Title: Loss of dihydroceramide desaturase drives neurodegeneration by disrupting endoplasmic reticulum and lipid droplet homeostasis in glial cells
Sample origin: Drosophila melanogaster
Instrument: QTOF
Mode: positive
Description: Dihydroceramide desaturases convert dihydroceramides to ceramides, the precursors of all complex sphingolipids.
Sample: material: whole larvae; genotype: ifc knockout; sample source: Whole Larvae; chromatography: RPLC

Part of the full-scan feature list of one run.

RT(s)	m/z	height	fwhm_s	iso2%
925	770.569	1.6e4	6	13
925	488.431	1.3e4	5	-
927	575.503	1.4e4	13	13
927	764.544	1.6e4	13	-
929	804.553	2.5e5	6	11
929	820.525	2.1e4	6	20
929	872.538	9.5e3	5	13
930	662.475	1.0e4	6	-
930	782.571	1.9e6	10	12
931	491.410	1.0e5	6	6
932	808.510	1.5e4	5	13
932	531.403	5.0e5	7	6
932	547.376	8.9e4	8	12
932	786.529	8.5e4	6	12
932	509.420	2.4e4	7	8
932	516.427	1.5e4	28	-
932	610.542	1.5e4	7	12
933	526.448	6.1e5	6	6
933	283.227	1.8e5	6	3
933	1039.815	2.8e4	6	26
934	744.555	4.2e5	9	11
935	766.536	4.2e4	10	12
937	714.508	1.0e6	6	10
937	1428.006	1.6e4	5	35
937	573.488	1.4e4	6	-
937	815.627	1.2e4	6	16
937	736.490	1.4e5	6	9
938	752.462	1.4e4	5	20
938	758.471	1.8e4	8	11
939	696.538	1.7e4	4	13
939	379.336	1.6e4	4	7
942	491.410	7.6e4	6	7
942	519.403	9.8e4	7	7
942	535.376	1.4e4	7	-
943	514.447	5.9e4	6	-
943	479.409	1.6e4	6	7
943	509.420	1.6e4	7	-
943	271.227	9.2e3	6	-
944	1027.815	1.4e4	7	29
944	790.559	1.2e4	6	-
944	531.403	5.0e5	8	6
944	526.448	2.9e5	6	6
944	283.227	1.1e5	6	-
944	599.389	9.0e3	7	-
945	1039.815	4.7e4	6	24
945	547.376	7.4e4	9	14
945	610.542	1.3e4	8	11
946	130.109	5.5e4	19	-
946	85.101	1.2e4	44	-
947	676.491	1.5e4	7	11
949	102.177	2.4e5	44	-
949	130.159	2.4e4	64	-
951	706.539	1.1e5	7	10
951	728.520	2.0e4	5	-
951	104.135	9.3e3	44	-
951	770.570	7.2e4	7	12
952	792.551	1.5e4	5	14
954	740.524	2.2e5	7	10
954	762.505	4.3e4	6	12
954	784.486	1.2e4	6	15
955	519.403	1.9e5	5	6
955	514.447	4.7e4	5	-
955	535.376	3.5e4	6	15
955	271.227	1.7e4	5	-
955	479.410	1.6e4	5	7
955	1015.814	1.6e4	4	24
955	457.462	9.8e3	6	7
958	702.507	2.0e4	11	-
958	790.607	1.6e4	12	16
958	839.512	1.1e4	3	15
958	770.510	7.3e4	10	17
958	822.523	2.8e4	11	13
959	755.039	3.1e4	9	-
961	1486.585	1.9e4	6	-
962	732.557	1.0e7	9	13
962	1464.103	1.4e5	5	39
962	743.545	2.9e4	8	-
962	1486.083	4.0e4	6	44
963	1120.310	2.8e4	7	-
965	754.537	6.3e5	10	11
966	102.177	1.5e5	3	-
966	522.597	9.8e3	10	-
967	507.402	7.3e4	3	6
967	467.410	3.3e4	5	6
967	285.243	1.1e4	5	-
967	523.376	9.8e3	3	15
967	502.447	7.4e4	5	6
967	767.544	1.5e4	4	-
967	257.211	1.1e4	5	-
968	1490.115	1.7e4	6	44
968	783.562	1.2e4	17	-
969	577.519	2.4e4	7	10
971	1538.113	3.3e4	10	-
972	758.573	1.1e7	13	16
972	1516.133	1.5e5	6	44
972	1527.618	1.5e4	9	-
972	1148.841	9.6e3	10	-
972	1538.615	1.7e4	9	-
973	769.560	2.0e4	13	-
973	1540.119	1.6e4	10	-
974	1159.333	2.4e4	12	-
975	720.554	1.3e4	12	12
977	781.054	3.1e4	13	-
977	603.535	1.7e4	7	11
977	880.590	1.1e4	6	17
979	762.529	2.4e4	7	12
980	796.526	7.0e4	16	19
980	848.539	2.6e4	9	14
980	816.623	1.6e4	16	-
980	780.553	6.1e5	16	10
981	102.177	1.7e5	7	-
983	533.419	2.5e5	4	6
983	549.392	4.0e4	5	12
983	1043.846	1.4e4	4	29
983	493.426	8.5e4	5	7
984	528.463	3.3e5	6	7
984	712.489	7.8e4	8	10
984	285.243	4.5e4	5	3
984	283.227	3.0e4	6	-
984	511.436	1.4e4	6	7
984	651.567	1.7e4	18	-
985	549.488	2.5e4	6	8
985	791.627	1.2e4	8	-
985	690.508	1.2e6	6	9
985	1380.006	1.7e4	5	39
986	1474.084	2.2e4	5	43
987	784.587	7.5e6	7	13
987	788.547	2.4e5	6	11
987	1568.162	2.4e4	5	49
988	842.638	1.7e4	8	18
988	577.519	1.2e4	6	10
988	766.558	9.3e3	6	-
989	810.526	1.9e4	7	13
989	807.070	1.0e4	2	-
990	806.569	3.6e5	9	12
990	822.541	4.5e4	9	19
990	638.608	1.7e4	10	-
990	874.554	9.4e3	5	15
994	817.642	1.9e4	12	14
994	738.505	1.4e5	13	10
994	1432.038	4.1e4	5	38
994	1454.018	1.2e4	6	45
994	754.478	1.0e4	13	-
995	716.524	1.9e6	6	10
995	493.426	1.4e5	6	6
995	575.504	2.7e4	6	-
995	803.627	9.8e3	12	-
995	554.478	5.7e4	6	9
996	528.464	4.4e5	6	6
996	285.243	1.5e5	6	2
996	511.436	3.0e4	6	8
996	283.227	3.0e4	6	-
997	533.419	4.5e5	8	6
997	746.571	4.2e5	7	10
997	549.392	6.8e4	8	13
997	1043.846	4.9e4	7	24
998	612.556	1.2e4	8	-
998	798.600	1.1e4	6	17
999	768.551	3.5e4	7	-
1001	740.562	8.8e3	6	-
1002	760.486	1.7e4	14	13
1005	685.525	1.1e4	6	13
1005	663.544	3.9e4	6	-
1005	537.392	2.2e4	6	12
1005	1019.846	1.2e4	5	26
1006	521.418	1.3e5	5	6
1006	559.434	5.4e4	6	8
1006	575.407	1.4e4	7	-
1006	516.462	3.5e4	6	8
1007	794.567	4.1e4	8	13
1007	481.425	1.6e4	6	-
1007	544.457	1.4e4	13	-
1007	772.586	2.4e5	8	11
1009	742.540	6.8e5	6	11
1009	764.521	1.3e5	6	11
1010	780.494	1.5e4	6	18
1010	843.658	1.3e4	6	16
1011	786.502	2.0e4	8	-
1017	512.504	2.2e4	6	8
1017	534.486	2.5e4	6	8
1018	724.569	2.1e4	7	12
1020	704.522	1.6e4	7	14
1021	585.449	9.1e3	15	12
1022	549.413	1.7e4	6	8
1022	734.569	1.5e4	7	10
1023	544.457	1.7e4	6	9
1023	547.433	1.1e4	14	-
1023	565.388	9.9e3	6	16
1025	130.109	5.2e4	35	-
1026	611.465	9.5e3	4	12
1028	550.629	1.0e5	9	8
1029	730.538	1.8e4	7	-
1029	918.542	1.0e4	9	16
1030	851.557	1.7e4	9	8
1030	867.544	1.5e4	11	-
1030	840.526	1.1e4	9	-
1030	818.638	1.7e4	8	15
1031	798.541	6.2e4	8	-
1031	771.576	1.5e4	6	-
1031	782.569	4.6e5	8	12
